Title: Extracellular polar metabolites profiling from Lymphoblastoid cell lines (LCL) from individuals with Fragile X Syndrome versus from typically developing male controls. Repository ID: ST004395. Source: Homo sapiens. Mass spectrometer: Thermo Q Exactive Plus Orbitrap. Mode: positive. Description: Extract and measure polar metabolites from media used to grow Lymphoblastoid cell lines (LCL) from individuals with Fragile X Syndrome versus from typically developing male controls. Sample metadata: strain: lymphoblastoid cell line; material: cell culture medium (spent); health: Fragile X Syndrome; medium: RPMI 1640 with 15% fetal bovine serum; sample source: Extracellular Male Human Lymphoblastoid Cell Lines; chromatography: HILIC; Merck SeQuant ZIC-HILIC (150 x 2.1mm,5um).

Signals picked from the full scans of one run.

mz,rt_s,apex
88.076,5,3.4e6
72.081,6,4.5e6
74.097,13,1.4e7
171.149,22,2.2e6
87.092,24,4.4e5
74.097,27,6.4e6
88.076,30,3.9e6
171.149,30,2.2e6
131.163,34,9.0e5
118.086,50,8.2e5
144.982,51,9.9e5
98.072,51,8.4e5
88.076,54,4.1e6
171.149,64,2.2e6
88.076,70,4.3e6
73.077,73,1.3e6
98.072,73,9.0e5
112.087,73,7.8e5
74.097,75,4.8e6
88.076,81,4.3e6
74.097,85,4.6e6
88.076,98,4.5e6
171.149,102,2.3e6
111.092,113,2.1e6
520.355,113,9.8e5
436.341,118,2.1e6
391.284,118,1.8e6
149.023,118,1.6e6
485.289,118,7.7e5
530.347,120,1.9e6
502.316,120,5.4e5
376.259,121,1.2e6
431.384,121,4.8e5
585.270,121,4.4e5
113.060,123,2.1e6
421.317,123,1.3e6
304.175,123,1.2e6
332.206,123,5.1e5
74.097,126,4.2e6
367.132,127,5.6e5
